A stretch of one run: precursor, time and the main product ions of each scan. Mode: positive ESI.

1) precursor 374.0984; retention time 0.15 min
73.0467 19
91.0572 100
92.0557 9
92.0614 4
93.0542 21
270.9750 12
285.0083 10
286.0100 15
287.0063 45
288.0084 9
301.0587 6
305.0185 10
357.0671 31
358.0667 11

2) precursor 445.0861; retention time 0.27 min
98.9749 10
110.9748 4
144.9806 11
158.9961 58
162.9911 7
170.9961 50
174.9911 8
177.0067 23
189.0067 50
193.0018 6
201.0068 9
205.0021 4
207.0173 11
219.0172 80
220.0204 4
231.0172 17
237.0277 16
249.0277 40
261.0276 4
265.0226 58
279.0382 100
280.0417 6
283.0330 8
291.0381 8
297.0487 4
309.0486 35
339.0594 6

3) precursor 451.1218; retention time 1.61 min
53.0061 1
75.0684 1
89.0594 1
142.9386 5
239.0869 2
331.1723 30
332.1757 2
371.1648 7
391.1919 1
451.1214 100

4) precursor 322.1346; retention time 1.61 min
151.0209 4
299.9984 25
303.1413 100
304.1451 25
305.1371 4
322.1309 59

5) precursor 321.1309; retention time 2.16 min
83.0854 3
89.0597 3
99.0442 4
118.0860 7
201.1119 100
202.1154 20
228.9131 7
256.9083 18
274.9186 11
303.1411 85
304.1432 7
321.1309 76

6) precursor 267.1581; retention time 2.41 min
59.0493 8
73.0283 12
81.0698 7
85.0648 8
87.0440 8
89.0595 25
95.0855 8
97.0648 8
99.0440 19
107.0854 8
109.0648 8
111.0800 7
121.1010 9
123.0801 11
125.0595 9
133.0858 13
149.0961 9
167.1067 11
189.1275 9
191.1070 13
207.1380 9
209.1168 33
227.0488 10
231.1375 15
244.8845 12
249.1113 14
249.1478 26
267.1564 100

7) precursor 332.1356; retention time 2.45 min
81.0698 5
97.0047 6
99.0805 3
105.0332 4
123.0433 3
149.0595 56
163.0389 3
177.0673 93
178.0708 4
228.1592 17
287.0804 100
288.0844 4
295.1624 5

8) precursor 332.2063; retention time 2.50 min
81.0698 3
97.0047 5
99.0437 3
100.0756 3
105.0332 7
123.0438 3
149.0595 100
150.0624 7
163.0382 3
177.0672 60
181.0487 4
228.1590 11
261.1318 7
275.1468 4
287.0803 66
288.0840 4

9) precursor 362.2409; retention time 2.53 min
305.1567 2
362.2406 100

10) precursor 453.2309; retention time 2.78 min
435.2194 100
436.2228 12

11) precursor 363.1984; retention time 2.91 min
362.2408 14
363.1984 100

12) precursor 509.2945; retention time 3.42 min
377.2046 1
380.2515 4
381.2545 1
509.2946 100

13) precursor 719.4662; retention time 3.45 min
74.0963 3
140.0680 51
605.4351 2
719.4664 100

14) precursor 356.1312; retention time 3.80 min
210.1486 5
233.0498 4
251.0614 7
269.0726 55
270.0760 3
274.0777 4
287.0832 100
288.0864 6
292.0885 17
305.0937 8
310.0991 25
315.1044 4
333.1154 4

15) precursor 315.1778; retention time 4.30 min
105.0334 15
149.0596 100
150.0630 6
283.0962 8
315.1790 13

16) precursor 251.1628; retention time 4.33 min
59.0494 7
81.0699 5
85.0648 6
93.0698 11
95.0854 4
99.0441 6
105.0698 4
107.0854 5
109.0648 5
111.0803 5
113.0597 3
123.0803 7
125.0962 3
133.1012 11
135.0805 4
145.1013 3
149.0959 3
151.1116 8
169.1222 5
173.1325 4
175.1118 6
186.0820 4
191.1428 4
193.0859 5
205.0855 4
215.1432 5
233.1531 13
251.1620 100

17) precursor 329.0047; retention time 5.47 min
81.0698 4
91.0540 4
93.0698 10
95.0853 4
98.9840 100
109.1010 3
127.1116 3
130.0495 4
174.9919 15
176.9889 6
283.1690 3
293.2111 5
311.1636 9

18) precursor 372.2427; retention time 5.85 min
89.0596 1
95.0854 1
268.2631 23
269.2664 6
356.2104 1
357.2177 1
372.2427 100

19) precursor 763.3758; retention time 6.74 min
89.0595 4
146.9815 18
203.0441 4
221.0545 6
321.1430 20
365.1352 10
421.2317 100
422.2352 13

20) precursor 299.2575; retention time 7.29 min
55.0545 27
57.0701 100
67.0543 30
69.0699 82
71.0855 35
81.0698 65
83.0854 89
85.1011 44
93.0697 18
95.0854 72
97.1010 83
99.0805 18
109.1011 59
111.1166 46
113.0959 39
121.1011 27
123.1166 28
127.1116 36
133.1011 23
135.1166 20
149.1324 19
161.1324 19
163.1481 15
240.2318 16
245.2263 26
253.2528 23
263.2364 30
299.2615 64

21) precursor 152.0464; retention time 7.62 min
78.9986 4
88.0041 40
89.0018 12
97.0094 17
98.0071 5
100.0141 7
111.0200 100
112.0177 27
115.9638 9
133.9744 6
138.9798 5

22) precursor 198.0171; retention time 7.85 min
69.0699 4
71.0491 3
74.9373 7
81.0699 5
83.0855 4
91.0541 26
95.0854 4
97.0647 3
115.9639 100
125.0595 3
133.9745 58
151.0389 8
156.9904 65
158.1536 4
179.0703 4

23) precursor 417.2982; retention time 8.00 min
55.0545 2
57.0702 13
67.0542 2
69.0699 19
71.0855 24
81.0698 4
83.0855 8
85.1011 9
93.0697 2
95.0855 6
97.1014 3
107.0855 3
109.1011 4
121.1010 2
123.1167 2
125.1324 4
133.1010 2
135.1170 2
147.1164 2
149.0232 53
150.0266 3
167.0337 7
171.1376 2
190.0495 2
377.2465 2
381.3181 2
399.3284 5
417.2969 100

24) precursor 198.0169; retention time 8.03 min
74.9375 8
81.0698 4
91.0541 26
95.0858 4
115.9639 100
133.9745 54
151.0387 8
156.9904 60
158.1536 4

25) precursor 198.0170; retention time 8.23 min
69.0698 3
74.9374 7
91.0541 29
92.9478 3
95.0853 3
97.0646 4
115.9639 100
133.9745 59
151.0386 5
156.9904 61
158.1535 4

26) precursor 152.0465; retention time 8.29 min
78.9986 4
88.0041 35
89.0017 10
97.0094 8
100.0140 6
111.0200 100
112.0176 29
115.9638 7
133.9743 4
138.9797 4

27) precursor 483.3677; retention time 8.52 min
55.0545 17
57.0701 36
59.0494 3
67.0543 14
69.0335 4
69.0699 9
71.0855 33
79.0542 5
81.0698 22
83.0854 31
85.1011 23
89.0596 11
93.0698 3
95.0854 23
97.1011 63
107.0855 14
109.1011 14
123.1167 7
125.0960 67
133.0858 5
135.0803 6
143.1066 4
153.0909 5
171.1014 7
189.1120 54
227.1275 23
239.2364 6
483.3707 100

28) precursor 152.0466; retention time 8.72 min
78.9986 3
88.0041 30
89.0017 8
97.0094 5
100.0140 5
111.0200 100
112.0176 28
115.9637 7
133.9743 3
138.9797 3

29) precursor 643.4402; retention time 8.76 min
55.0545 19
57.0701 36
69.0699 30
71.0855 30
81.0699 14
83.0854 53
85.1011 22
89.0596 22
95.0854 25
97.1011 35
109.1010 15
111.0803 32
125.0960 40
143.0701 47
157.0856 21
175.0963 56
189.1119 44
199.0963 39
213.1119 98
227.1275 100
317.1719 18
369.1903 67
387.2006 59
455.3375 21
469.3518 32
483.3682 27
625.4302 34
643.4449 82

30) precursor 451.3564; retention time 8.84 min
81.0698 35
95.0854 68
107.0854 32
109.1011 54
119.0854 18
121.1011 33
123.1166 33
133.1010 24
135.1167 21
137.1324 30
147.1165 23
149.1323 21
161.1322 19
173.1322 19
175.1480 32
177.1636 35
187.1479 80
189.1634 36
201.1636 100
203.1793 50
213.1637 23
215.1791 30
217.1949 20
225.1635 24
239.1792 35
241.1948 31
391.3354 94
451.3592 85

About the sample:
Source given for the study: built environment
Acquired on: Q Exactive
Sample: surface location: elevatorFloor; setting: research building; extract: 50% ethanol; method: C18 positive ESI Q Exactive Plus; material: cloth surface swab
Study: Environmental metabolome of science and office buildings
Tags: built environment
